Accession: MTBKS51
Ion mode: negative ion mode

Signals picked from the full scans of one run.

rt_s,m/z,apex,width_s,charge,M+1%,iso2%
249,648.157,7.4e1,4,2,82,-
249,1342.336,6.8e1,4,1,43,-
250,825.237,7.6e1,4,-,-,-
251,369.084,2.4e2,3,-,-,-
251,460.131,1.1e2,4,1,26,-
252,513.210,1.8e2,3,1,32,-
253,769.200,6.9e1,3,1,41,-
255,389.126,7.5e1,6,-,-,-
256,692.068,3.1e2,3,-,-,-
256,646.059,2.2e2,4,-,-,-
256,518.164,6.5e1,3,-,-,-
256,594.153,2.5e3,3,1,26,7
256,693.074,2.8e2,3,1,28,22
256,1188.320,2.2e2,4,1,46,-
256,322.095,1.9e2,3,1,23,-
256,447.093,6.4e1,3,-,-,-
257,915.275,2.8e2,3,1,47,-
257,968.190,1.2e2,3,1,92,-
257,402.093,1.2e2,3,1,15,-
258,420.039,1.5e2,4,-,-,-
258,235.120,1.4e2,3,-,-,-
259,662.202,6.4e1,5,1,27,-
260,623.158,1.9e2,4,-,-,-
262,753.227,1.9e2,3,-,-,-
263,754.220,7.2e1,4,-,-,-
263,385.187,1.3e2,4,1,15,-
264,475.172,1.1e2,2,-,-,-
264,480.101,6.5e1,4,-,-,-
265,402.089,7.5e1,2,-,-,-
266,419.137,6.5e1,5,-,-,-
267,739.203,1.5e2,4,-,-,-
268,797.320,1.7e2,4,-,-,-
268,813.318,1.4e2,4,1,50,-
271,578.981,1.4e2,3,1,30,27
271,358.034,6.4e1,4,-,-,-
271,481.065,1.1e3,4,-,-,-
271,482.065,6.9e2,4,1,22,-
272,446.043,1.2e3,3,-,-,-
272,478.063,1.2e3,4,-,-,-
272,479.062,8.9e2,3,-,-,-
272,447.052,8.6e2,3,-,-,-
272,448.067,6.7e2,3,-,-,-
272,509.052,2.0e2,4,-,-,-
272,575.980,1.8e2,3,1,26,23
272,525.047,6.3e1,3,-,-,-
272,509.058,1.7e2,3,-,-,-
273,464.074,2.3e2,3,-,-,-
274,431.191,6.0e2,4,1,27,6
274,530.110,2.4e2,3,1,29,-
274,485.110,8.5e1,3,-,-,-
275,753.222,6.7e1,4,-,-,-
277,675.119,1.6e2,3,-,-,-
277,665.132,6.6e1,4,-,-,-
277,577.133,6.4e3,2,-,-,-
277,578.157,2.9e3,4,1,30,6
277,1155.319,5.3e2,3,-,-,-
277,676.075,4.9e2,4,-,-,-
277,677.080,4.1e2,4,1,30,22
277,640.149,1.4e2,4,1,32,-
277,603.600,7.6e1,3,-,-,-
277,1208.229,6.9e1,3,1,91,-
280,565.194,1.9e2,2,1,33,10
281,607.168,1.1e2,3,-,-,-
282,521.203,3.0e2,3,1,30,-
282,329.139,1.8e2,4,-,-,-
282,359.152,9.8e1,4,1,24,-
282,620.121,7.0e1,5,-,-,-
283,781.291,1.7e2,3,1,48,-
284,771.235,2.4e2,4,1,36,-
285,454.021,9.5e1,3,-,-,-
286,717.275,6.7e1,10,-,-,-
287,353.102,6.6e1,4,-,-,-
288,463.144,6.2e2,4,1,26,-
288,562.060,4.8e2,4,1,31,-
288,888.203,2.4e2,4,-,-,-
289,389.127,2.0e2,3,1,24,-
289,341.106,9.3e1,4,-,-,-
289,387.164,7.8e1,3,-,-,-
289,179.058,7.7e1,4,-,-,-
291,649.175,8.4e1,4,1,36,-
293,510.190,9.1e1,5,-,-,-
293,505.136,8.1e1,4,-,-,-
293,484.999,7.9e1,6,-,-,-
294,732.058,2.8e3,4,1,65,23
294,339.072,1.6e3,4,1,18,-
294,679.145,9.2e2,3,1,32,-
294,224.067,9.1e2,4,-,-,-
294,223.417,7.7e2,3,-,-,-
294,703.107,7.0e2,4,1,33,11
294,179.071,4.9e2,5,-,-,-
294,223.288,4.1e2,4,-,-,-
294,225.064,2.4e2,5,-,-,-
294,149.025,2.1e2,5,-,-,-
294,717.089,1.5e2,4,-,-,-
294,728.068,1.4e2,4,1,58,-
294,209.046,1.1e2,4,-,-,-
294,207.029,8.5e1,4,-,-,-
294,807.307,8.2e1,4,-,-,-
295,677.130,3.3e3,4,1,35,-
295,223.041,2.3e3,2,-,-,-
295,133.015,8.5e2,4,-,-,-
295,208.038,5.3e2,4,-,-,-
295,438.997,5.0e2,5,1,33,12
295,223.516,4.3e2,3,-,-,-
295,115.004,3.9e2,4,1,7,-
295,701.125,3.8e2,5,1,44,-
295,517.135,2.6e2,4,1,30,-
295,222.055,2.5e2,4,-,-,-
295,1073.150,2.3e2,4,1,50,64
295,165.055,1.8e2,4,-,-,-
295,1071.134,1.5e2,4,-,-,-
295,711.142,1.5e2,4,-,-,-
295,445.117,1.4e2,5,-,-,-
295,1070.131,1.2e2,4,-,-,-
295,665.136,1.1e2,5,1,30,-
295,309.105,1.1e2,4,-,-,-
295,338.065,1.0e2,4,-,-,-
295,163.041,1.0e2,4,-,-,-
295,239.059,9.3e1,4,-,-,-
295,147.046,8.0e1,3,-,-,-
295,748.056,7.6e1,5,-,-,-
295,180.077,7.3e1,4,-,-,-
295,134.022,6.1e1,3,-,-,-
295,427.103,5.6e2,5,1,25,-
295,731.056,4.6e2,5,-,-,-
295,401.125,2.0e2,4,1,21,-
295,561.122,1.8e2,5,-,-,-
295,695.136,9.0e1,6,-,-,-
295,166.066,8.5e1,3,-,-,-
295,147.049,7.4e1,5,-,-,-
295,1041.178,7.1e1,4,1,59,-
296,730.054,5.4e2,4,-,-,-
296,561.128,1.5e2,5,1,42,-
297,483.994,2.7e2,6,-,-,-
297,455.042,6.4e1,5,-,-,-
298,577.153,7.3e1,3,-,-,-
298,533.169,8.4e1,5,-,-,-
299,730.048,2.9e2,5,-,-,-
299,701.110,1.4e2,5,-,-,-
299,134.021,6.2e1,3,-,-,-
302,494.083,1.5e2,4,-,-,-
303,494.078,1.5e2,4,-,-,-
304,357.135,2.2e2,4,1,20,-
304,519.187,1.1e2,3,-,-,-
304,499.170,7.4e1,3,-,-,-
306,207.030,1.0e2,4,-,-,-
308,416.105,8.5e1,4,-,-,-
308,469.209,2.0e2,3,-,-,-
308,415.198,6.3e1,4,1,31,-
312,533.167,7.1e1,4,-,-,-
314,775.244,1.6e2,6,-,-,-
314,776.237,7.2e1,4,-,-,-
317,500.155,1.1e2,4,-,-,-
317,501.158,7.0e1,4,-,-,-
318,462.087,2.0e3,3,1,25,23
318,789.223,1.6e2,7,1,36,-
318,790.214,6.9e1,6,-,-,-
318,561.005,6.5e1,3,-,-,-
318,478.087,9.5e2,4,1,24,20
320,781.287,7.9e1,4,-,-,-
320,797.278,6.4e1,5,-,-,-
321,439.160,6.4e1,3,-,-,-
321,235.099,6.2e1,4,-,-,-
321,821.323,9.7e1,4,1,60,-
322,837.314,1.0e2,5,1,50,19
325,500.155,1.6e2,6,-,-,-
326,591.167,1.7e3,4,1,33,10
326,736.089,1.3e2,4,-,-,-
326,691.092,1.1e2,4,-,-,-
326,247.061,7.6e1,3,-,-,-
328,677.127,6.3e1,6,-,-,-
340,225.116,8.7e1,6,-,-,-
345,508.098,6.7e1,3,-,-,-
345,691.098,8.0e1,6,1,46,-
346,591.167,1.8e3,5,1,35,9
346,736.091,1.8e2,5,-,-,-
346,223.065,7.2e1,5,-,-,-
347,839.298,7.7e1,5,1,30,-
347,367.105,7.6e1,4,-,-,-
347,807.305,3.9e2,5,1,50,-
347,763.314,7.0e1,4,1,47,-
359,633.254,1.5e2,3,1,43,-
359,589.267,8.8e1,4,1,50,-
360,617.265,6.5e1,4,1,46,-
361,478.103,2.6e3,6,-,-,-
361,477.098,2.5e3,4,-,-,-
361,476.630,3.9e2,3,-,-,-
361,953.222,2.3e2,4,-,-,-
361,1006.133,1.8e2,4,-,-,-
361,476.764,1.8e2,3,-,-,-
361,476.440,1.5e2,3,-,-,-
361,975.205,1.1e2,4,1,43,-
361,1008.135,8.5e1,5,-,-,-
361,998.280,7.9e1,4,-,-,-
361,529.025,7.9e1,6,-,-,-
361,1094.382,7.1e1,3,1,60,-
361,546.072,6.5e1,5,-,-,-
361,575.026,4.1e2,6,1,30,-
361,480.111,2.0e2,5,-,-,-
361,556.064,1.2e2,6,-,-,-
361,955.227,9.5e1,5,1,54,-
361,532.035,6.2e1,5,-,-,-
362,547.039,9.6e1,5,-,-,-
362,475.928,6.5e1,4,-,-,-
362,353.104,8.9e1,6,-,-,-
363,591.021,6.2e1,6,1,44,-
363,492.101,1.8e3,7,1,24,20
372,551.177,2.0e2,7,1,34,-
372,789.256,1.7e2,7,1,39,-
372,591.170,2.5e2,8,1,37,-
373,821.323,9.7e1,7,-,-,-
377,519.321,8.9e1,5,-,-,-
378,519.315,1.0e2,6,-,-,-
390,623.196,5.6e2,7,1,34,-
401,623.203,6.1e1,8,-,-,-
403,506.115,9.5e1,7,-,-,-
403,645.257,7.7e1,8,-,-,-
538,530.087,3.6e2,8,1,27,-
545,236.108,6.9e1,8,-,-,-
755,100.934,6.5e1,125,-,-,-
769,485.286,6.3e1,10,-,-,-
781,485.285,9.3e1,13,-,-,-
796,485.282,8.5e1,15,-,-,-
884,707.471,6.3e1,6,-,-,-
897,144.925,7.4e1,53,1,16,-
908,216.858,6.5e1,5,-,-,-
913,116.926,4.4e2,129,-,-,-
913,199.853,1.1e2,23,-,-,-
914,395.259,2.2e2,7,1,30,-
915,685.486,6.1e1,25,-,-,-
916,216.856,6.9e1,31,-,-,-
919,707.467,8.8e1,38,-,-,-
931,199.854,1.1e2,16,-,-,-
934,965.795,6.0e1,9,-,-,-
934,479.374,1.2e2,13,-,-,-
936,117.929,1.1e2,86,-,-,-
937,685.479,6.1e1,4,-,-,-
940,627.440,1.3e2,11,1,55,-
940,381.279,9.5e1,5,-,-,-
940,707.462,7.6e1,9,-,-,-
946,965.790,7.3e1,10,-,-,-
949,355.160,6.1e1,6,-,-,-
951,966.788,7.5e1,6,-,-,-
952,409.275,1.2e2,5,1,34,-
954,101.934,6.4e1,90,-,-,-
958,453.341,1.2e2,6,-,-,-
960,100.933,2.7e2,175,-,-,-
964,200.859,1.4e2,53,-,-,-
964,409.277,1.1e2,5,-,-,-
966,199.854,1.2e2,33,-,-,-
970,199.853,9.9e1,27,-,-,-
970,1120.866,6.7e1,7,-,-,-
971,966.800,9.8e1,28,-,-,-
971,465.334,7.3e1,4,-,-,-
973,481.333,1.8e2,5,1,42,-
973,200.860,1.5e2,35,-,-,-
975,655.507,1.4e2,14,1,50,-
979,465.341,7.9e1,8,1,42,-
979,451.331,8.3e1,8,-,-,-
979,113.928,6.5e1,151,-,-,-
981,627.441,8.4e1,8,-,-,-
981,980.784,6.6e1,5,-,-,-
985,683.504,1.2e3,11,1,50,18
986,979.779,9.3e1,8,-,-,-
986,1105.859,8.2e1,22,-,-,-
986,686.503,7.5e1,4,-,-,-
987,423.327,1.9e2,4,1,33,-
988,495.317,1.1e2,5,-,-,-
990,451.330,1.0e2,9,-,-,-
990,1105.849,8.9e1,5,-,-,-
992,980.783,8.8e1,10,-,-,-
992,465.343,6.9e1,3,-,-,-
994,613.463,1.2e2,9,1,44,-
995,572.426,2.6e3,15,1,43,-
995,452.326,9.5e2,4,1,23,4
995,575.436,7.7e1,6,-,-,-
996,451.315,2.4e3,3,-,-,-
996,685.496,7.9e1,5,-,-,-
996,951.774,7.7e1,15,-,-,-
996,967.808,7.8e1,4,-,-,-
998,467.353,2.4e2,4,1,31,-
998,845.605,7.8e1,17,1,62,-
1004,1147.849,6.9e1,4,-,-,-
1004,951.767,8.9e1,6,-,-,-
1005,805.625,6.9e1,14,-,-,-
1005,1133.851,1.5e2,11,-,-,-
1006,697.498,6.3e1,10,-,-,-
1010,889.689,7.9e1,15,-,-,-
1011,902.676,4.2e2,22,1,44,-
1011,669.505,8.8e1,10,1,56,93
1012,981.790,1.1e2,12,-,-,-
1012,1147.849,8.3e1,7,-,-,-
1013,887.683,2.5e2,4,-,-,-
1015,437.341,9.6e2,4,1,36,-
1015,481.349,6.2e1,6,-,-,-
1016,697.508,1.4e2,9,1,57,-
1016,698.509,8.4e1,8,-,-,-
1020,791.492,2.7e2,3,1,51,-
1020,679.405,8.0e1,4,-,-,-
1020,719.444,7.3e1,2,-,-,-
1022,685.512,7.7e1,12,1,41,-
1022,887.690,2.6e2,25,1,70,-
1022,112.987,1.2e2,73,-,-,-
1022,1091.833,1.1e2,7,1,52,-
1022,1047.784,9.6e1,22,1,74,59
1022,805.618,9.0e1,22,-,-,-
1022,1101.828,8.5e1,20,1,106,81
1022,963.763,6.3e1,12,-,-,-
1023,901.673,5.9e2,24,-,-,-
1023,115.918,4.9e2,176,-,-,-
1023,979.783,4.8e2,49,1,64,28
1023,1133.858,3.4e2,27,1,85,51
1023,683.508,2.7e2,10,-,-,-
1023,573.432,2.5e2,5,-,-,-
1023,697.496,1.7e2,4,1,56,-
1023,903.681,1.7e2,7,1,44,-
1023,951.776,1.6e2,31,1,71,-
1023,669.513,1.5e2,21,1,59,-
1023,915.688,1.4e2,5,1,68,-
1023,873.666,9.3e1,12,1,78,-
1023,968.798,8.7e1,10,-,-,-
1023,1089.828,8.0e1,18,1,81,-
1023,1108.864,7.4e1,15,-,-,-
1023,929.683,6.9e1,10,-,-,-
1023,1090.823,6.5e1,14,-,-,-
1023,997.797,6.2e1,8,-,-,-
1023,815.596,1.3e2,7,1,49,43
1023,565.265,1.3e2,3,1,49,-
1023,1147.862,1.2e2,22,1,91,60
1023,873.681,9.8e1,10,-,-,-
1023,586.367,9.0e1,3,-,-,-
1024,466.336,1.8e3,3,1,24,-
1024,915.679,1.2e2,14,1,78,-
1024,831.598,6.8e1,6,1,57,-
1024,452.412,6.8e1,3,-,-,-
1026,479.316,1.0e3,3,1,37,10
1027,699.499,2.7e2,4,1,43,-
1027,993.781,6.1e1,4,-,-,-
1028,859.580,8.2e1,9,-,-,-
1028,860.594,6.7e1,7,-,-,-
1029,697.510,2.8e2,9,1,50,-
1029,887.681,1.1e2,11,1,69,-
1030,571.382,1.3e2,6,-,-,-
1032,481.335,9.8e1,8,-,-,-
1032,452.357,5.2e2,3,-,-,-
1032,1135.869,1.2e2,4,-,-,-
1032,1148.857,9.7e1,7,-,-,-
1032,599.372,8.7e1,5,-,-,-
1032,467.343,6.9e1,9,-,-,-
1033,1033.777,6.5e1,19,-,-,-
1033,1090.826,6.4e1,9,-,-,-
1033,557.401,6.3e1,3,-,-,-
1034,683.502,1.4e2,4,-,-,-
1035,573.438,8.3e1,16,-,-,-
1036,479.346,3.3e2,3,1,27,-
1036,117.927,6.4e1,69,-,-,-
1037,112.987,1.4e2,34,-,-,-
1037,903.679,6.1e1,4,-,-,-
1037,698.503,6.4e1,7,-,-,-
1038,769.457,7.2e1,2,-,-,-
1039,1091.835,8.1e1,11,-,-,-
1039,769.443,6.8e1,5,-,-,-
1039,1123.855,6.2e1,4,-,-,-
1040,669.521,1.3e3,7,1,51,16
1041,527.447,1.3e2,12,1,47,-
1043,1147.873,1.0e2,7,-,-,-
1044,1092.834,6.8e1,24,-,-,-
1044,1148.863,8.5e1,23,-,-,-
1044,200.862,7.6e1,14,-,-,-
1045,683.507,1.6e2,8,-,-,-
1046,1101.824,6.9e1,11,-,-,-
1046,887.672,6.1e1,10,-,-,-
1047,1089.829,6.7e1,21,1,96,-
1047,1136.855,6.5e1,15,-,-,-
1047,697.517,3.3e2,4,1,52,20
1047,951.773,1.3e2,7,-,-,-
1047,968.798,8.0e1,8,-,-,-
1047,641.478,7.4e1,3,-,-,-
1048,697.509,2.9e2,10,1,58,-
1048,1122.866,1.5e2,47,-,-,-
1048,915.685,8.2e1,12,-,-,-
1049,684.497,9.1e1,10,-,-,-
1049,1048.787,6.4e1,18,-,-,-
1050,200.860,6.8e1,13,-,-,-
1050,819.543,6.7e1,5,-,-,-
1051,479.333,6.0e1,11,-,-,-
1052,887.682,7.5e1,5,-,-,-
1052,1047.779,6.9e1,13,1,84,-
1052,685.497,6.2e1,4,-,-,-
1053,466.360,1.2e2,3,-,-,-
1054,805.620,9.4e1,37,-,-,-
1055,1034.775,6.8e1,22,-,-,-
1056,114.938,2.3e2,7,-,-,-
1056,205.871,1.4e2,6,-,-,-
1056,888.685,6.3e1,7,-,-,-
1057,465.342,2.0e2,14,1,37,-
1058,1065.731,9.0e1,12,-,-,-
1058,485.282,6.3e1,28,-,-,-
1058,965.795,1.1e3,49,1,69,-
1058,669.492,8.5e2,6,1,52,17
